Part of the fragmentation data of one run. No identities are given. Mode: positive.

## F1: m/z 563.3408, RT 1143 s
545.9428:12 545.1281:100 526.9627:33 518.1567:13 517.0997:22 500.1049:14 499.1362:10 420.2904:14 419.1173:42 401.1117:11

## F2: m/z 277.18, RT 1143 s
259.0497:100 249.1590:14 241.1471:12 235.0663:9 233.2190:5 231.0869:16 221.0376:7 219.1772:5 217.1384:13 213.2235:5

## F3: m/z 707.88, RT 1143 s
690.1580:77 689.1100:100 671.4219:32 663.2739:18 645.2112:20 633.4222:15 626.2597:14 400.6532:14 395.1897:15 359.1409:15

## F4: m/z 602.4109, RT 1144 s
585.1308:100 584.1011:34 567.0874:10 566.2286:10 556.1149:7 475.1640:11 474.1215:6 415.2711:6 303.0036:6 171.1358:17

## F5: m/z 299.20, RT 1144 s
281.1114:100 271.2524:10 263.0460:13 257.1246:6 253.2054:30 239.0955:17 225.0647:17 171.0945:11 147.0884:9 145.0731:44

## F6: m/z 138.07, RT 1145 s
121.0060:8 119.9084:36 111.0526:10 109.9754:20 96.9481:64 95.9861:100 95.0835:7 81.9871:5 70.0690:5 68.9069:10

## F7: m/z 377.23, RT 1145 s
360.1563:9 359.1706:100 358.2196:8 345.0534:5 341.1445:15 333.2521:8 332.1731:4 331.1061:14 317.2626:8 313.2449:6

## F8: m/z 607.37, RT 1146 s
598.5805:6 590.0380:7 589.1392:69 571.2619:13 563.1586:9 562.3478:5 519.4405:6 479.3641:12 464.2881:16 463.2901:100

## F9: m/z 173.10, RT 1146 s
158.0272:3 154.9396:16 145.0033:100 142.9767:20 131.8572:13 131.0139:18 128.9803:7 102.0453:3 87.9548:3 66.8830:6

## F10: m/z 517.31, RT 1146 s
499.9440:11 499.1518:100 481.1187:27 473.2090:9 471.2946:9 463.1254:12 453.1284:12 418.9543:8 391.2615:6 389.2697:19

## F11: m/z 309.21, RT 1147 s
292.1486:7 291.0914:100 281.1159:7 273.0682:23 263.1334:18 253.1185:5 249.1451:9 235.0424:4 225.2079:8 195.0475:5

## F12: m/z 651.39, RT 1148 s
634.3282:21 633.3313:84 632.8251:52 619.1615:11 615.3741:18 607.2620:35 605.2133:23 596.9022:11 553.0590:10 507.3822:100

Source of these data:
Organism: Spheciospongia vesparium
MS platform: 7T LTQ FT Ultra, Thermo Fisher Scientific
Method: reverse phase LC, positive ESI, FT-ICR
Treatment: inhalant reef water
Setting: near-shore hard bottom reef
Material: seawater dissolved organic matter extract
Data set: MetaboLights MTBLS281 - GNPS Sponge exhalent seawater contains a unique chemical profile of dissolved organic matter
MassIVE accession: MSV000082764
